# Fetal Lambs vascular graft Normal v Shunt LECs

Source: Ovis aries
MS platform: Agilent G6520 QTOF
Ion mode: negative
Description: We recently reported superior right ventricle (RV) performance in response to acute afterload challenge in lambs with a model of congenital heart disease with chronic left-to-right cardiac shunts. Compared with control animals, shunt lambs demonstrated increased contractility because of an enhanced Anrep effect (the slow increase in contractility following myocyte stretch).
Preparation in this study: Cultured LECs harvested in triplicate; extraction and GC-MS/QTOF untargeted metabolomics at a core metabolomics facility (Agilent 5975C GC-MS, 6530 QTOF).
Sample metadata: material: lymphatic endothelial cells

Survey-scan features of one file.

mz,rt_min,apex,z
115.076,15.57,1.2e3,-
172.833,15.57,8.1e2,-
173.958,15.59,1.2e3,-
323.015,15.59,8.5e2,-
201.027,15.62,1.1e3,-
780.030,15.62,9.8e2,-
325.178,15.64,1.2e3,-
227.201,15.64,1.2e3,-
420.853,15.64,7.9e2,-
414.814,15.67,1.2e3,-
580.256,15.69,8.2e2,-
209.004,15.70,8.2e2,-
352.854,15.72,9.7e2,-
438.851,15.72,8.9e2,-
223.025,15.74,1.0e3,-
581.369,15.74,8.5e2,-
122.967,15.75,1.6e3,-
173.956,15.75,1.3e3,-
209.008,15.75,9.4e2,-
256.236,15.77,1.2e3,-
155.946,15.77,1.1e3,-
408.858,15.79,1.1e3,-
284.266,15.79,9.1e2,-
336.897,15.79,8.3e2,-
256.897,15.80,1.1e3,-
201.113,15.80,8.5e2,-
187.096,15.82,1.6e3,-
116.960,15.82,1.2e3,-
201.028,15.82,1.2e3,-
396.216,15.82,1.0e3,-
156.944,15.82,8.2e2,-
152.987,15.82,8.0e2,-
173.081,15.84,1.0e3,-
176.045,15.84,1.0e3,-
256.899,15.84,9.9e2,-
422.840,15.85,1.2e3,-
978.977,15.85,9.1e2,-
982.285,15.85,8.7e2,-
420.851,15.85,8.2e2,-
276.945,15.87,8.6e2,-
424.837,15.90,1.2e3,-
192.884,15.90,8.0e2,-
73.030,15.92,1.2e3,-
152.045,15.94,1.1e3,-
136.986,15.94,8.1e2,-
284.267,15.95,1.0e3,-
416.808,15.95,8.7e2,-
201.024,15.97,1.5e3,-
412.822,15.97,9.3e2,-
118.022,15.97,8.4e2,-
235.995,16.00,1.1e3,-
258.919,16.02,1.2e3,-
194.885,16.04,1.2e3,-
201.028,16.04,1.1e3,-
712.137,16.05,1.3e3,-
194.991,16.07,1.1e3,-
236.000,16.09,1.3e3,-
256.238,16.09,1.3e3,-
410.848,16.09,1.1e3,-
284.268,16.09,1.0e3,-
462.944,16.10,1.6e3,-
404.939,16.10,1.2e3,-
438.853,16.10,8.0e2,-
325.184,16.12,9.5e2,-
284.264,16.12,8.7e2,-
272.883,16.14,9.6e2,-
209.003,16.14,8.0e2,-
420.994,16.15,1.1e3,-
116.072,16.15,9.5e2,-
438.858,16.15,8.2e2,-
489.041,16.17,1.6e3,-
256.236,16.17,1.3e3,-
255.088,16.17,1.2e3,-
414.812,16.17,1.1e3,-
168.835,16.17,1.1e3,-
822.102,16.17,9.6e2,-
168.988,16.17,9.6e2,-
276.948,16.17,9.4e2,-
698.127,16.19,1.5e3,-
194.985,16.19,8.4e2,-
122.034,16.19,8.0e2,-
519.051,16.20,1.6e3,-
178.976,16.20,1.3e3,-
196.875,16.20,1.1e3,-
461.038,16.20,1.1e3,-
280.235,16.20,9.3e2,-
310.991,16.20,9.0e2,-
337.002,16.20,8.9e2,-
193.984,16.22,1.5e3,-
528.049,16.22,9.2e2,-
553.070,16.22,8.4e2,-
267.041,16.24,1.4e3,-
698.121,16.24,1.3e3,-
455.096,16.24,9.7e2,1
203.014,16.24,9.5e2,-
782.128,16.24,9.4e2,-
129.091,16.24,8.9e2,-
378.970,16.25,1.5e3,-
262.930,16.25,9.8e2,-
1176.226,16.27,9.3e2,-
